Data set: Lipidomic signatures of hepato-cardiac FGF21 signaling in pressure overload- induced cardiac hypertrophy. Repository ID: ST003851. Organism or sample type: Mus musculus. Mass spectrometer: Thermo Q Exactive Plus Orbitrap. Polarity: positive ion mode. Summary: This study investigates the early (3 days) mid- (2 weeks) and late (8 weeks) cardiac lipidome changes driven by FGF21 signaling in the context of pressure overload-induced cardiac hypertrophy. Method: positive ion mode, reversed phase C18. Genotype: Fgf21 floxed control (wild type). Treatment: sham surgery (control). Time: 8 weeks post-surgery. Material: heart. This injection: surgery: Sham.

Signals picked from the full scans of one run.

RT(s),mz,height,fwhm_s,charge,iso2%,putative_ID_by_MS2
32,229.1550,1.5e7,9,-,-,
32,162.1127,6.1e6,9,-,-,
34,160.1136,1.2e7,7,-,-,
34,194.1180,1.0e7,5,-,-,
34,234.1855,7.6e6,7,-,-,
34,222.1492,7.3e6,5,-,-,
34,236.1648,6.5e6,5,-,-,
34,220.1700,5.6e6,9,-,-,
34,170.1178,4.1e6,9,-,-,
34,356.2071,3.2e6,8,-,-,
34,224.1650,3.1e6,9,-,-,
34,176.1285,3.1e6,9,-,-,
36,433.2070,7.1e7,5,-,-,
36,543.3205,9.1e6,8,-,-,
36,241.1531,7.0e6,5,-,-,
36,217.1072,5.9e6,5,-,-,
36,218.1751,5.5e6,10,-,-,
38,318.2794,3.3e8,8,-,-,C21H36NO+
38,362.3053,4.9e7,8,1,-,C23H40NO2+
38,360.2896,3.2e7,7,1,-,
38,244.1909,1.6e7,5,-,-,
38,212.1647,6.5e6,7,-,-,
38,286.2377,4.5e6,5,-,-,
38,208.1699,4.5e6,8,-,-,
38,388.3209,4.1e6,10,-,-,
38,212.2123,3.8e6,7,-,-,
39,346.3105,3.0e8,10,1,2,
39,320.2944,2.1e8,10,1,3,
39,348.3257,1.7e8,10,1,3,
39,620.3648,1.6e7,12,-,-,
39,364.3209,1.5e7,8,1,-,
39,228.1960,1.4e7,5,-,-,
39,390.3365,7.0e6,10,1,-,C25H44NO2+
39,380.2713,6.2e6,10,1,36,
39,344.2951,4.8e6,7,1,-,
39,428.2832,2.8e6,10,-,-,
41,191.1544,2.4e7,12,-,-,C12H19N2+
41,354.2557,7.9e6,10,1,30,
41,190.1228,5.9e6,7,-,-,
41,168.1384,5.8e6,16,-,-,C10H18NO+
41,382.2869,5.2e6,16,1,-,
43,276.2687,6.7e8,5,1,-,C19H34N+
43,244.2271,1.4e8,7,-,-,
43,374.3415,3.6e7,11,-,-,C25H44NO+
43,376.3571,2.9e7,11,1,-,C25H46NO+
43,228.2323,4.9e6,7,-,-,
43,302.3059,2.5e6,5,-,-,
44,228.2686,7.5e7,11,1,-,
46,272.2947,1.1e8,9,-,-,C17H38NO+
46,338.2605,9.2e7,5,1,32,C21H37ClN+
46,230.2478,7.5e7,7,-,-,
46,302.2854,7.3e7,5,-,-,
46,430.8881,1.4e7,6,-,-,
46,432.8852,1.1e7,6,-,-,
46,288.2531,5.9e6,16,-,-,
48,304.2997,1.5e10,7,1,2,
48,653.5989,9.8e8,6,1,-,
48,212.2373,6.5e7,6,1,-,
50,318.3153,1.1e7,9,-,-,
50,304.4730,5.2e6,7,-,-,
50,643.5695,5.2e6,7,-,-,
52,272.2583,2.2e8,6,1,-,C16H34NO2+
52,748.5424,5.9e7,6,-,-,
52,256.2635,4.7e7,8,-,-,
52,214.2530,7.1e6,11,1,-,
54,256.2997,8.5e7,5,1,-,
54,616.4635,7.3e7,11,1,-,C30H66NO11+
54,660.4898,5.8e7,6,-,-,
54,375.3447,1.2e7,18,-,-,
54,280.2634,2.7e6,13,-,-,
56,300.3260,1.0e8,5,-,-,
56,156.1384,4.6e7,9,-,-,
56,572.4370,3.2e7,5,-,-,
56,989.8470,2.3e7,7,1,-,
56,200.1646,1.9e7,9,-,-,C11H22NO2+
56,184.1333,1.7e7,9,-,-,C10H18NO2+
56,205.1700,9.9e6,15,-,-,
56,296.2583,6.6e6,7,-,-,
56,699.6323,5.5e6,13,1,-,
57,258.2791,1.3e8,5,1,-,
57,366.2920,8.1e7,9,1,33,
57,330.3169,5.9e7,7,1,-,
57,440.3582,3.0e7,11,-,-,C22H50NO7+
57,510.2828,7.1e6,7,-,-,
59,332.4106,3.1e6,5,-,-,
59,332.3949,2.9e6,11,-,-,
61,332.3310,1.4e10,7,1,3,
61,709.6615,9.5e8,5,1,12,
61,240.2685,5.5e7,7,1,-,
63,1003.8625,1.3e7,6,1,-,
63,346.3468,8.0e6,11,1,-,
63,520.3400,6.1e6,9,1,-,LPC 18:2; C26H50NO7P [M+H]+
63,726.6510,2.8e6,7,-,-,
65,300.2897,1.9e8,8,1,-,
65,258.2428,1.0e8,10,-,-,C15H32NO2+
65,242.2842,7.7e6,10,-,-,
65,557.5621,6.2e6,11,-,-,
65,571.4149,3.1e6,9,-,-,
67,304.2998,3.9e7,15,1,-,C21H38N [M]+
69,466.2930,4.0e7,8,1,-,LPE 17:1; C22H44NO7P [M+H]+
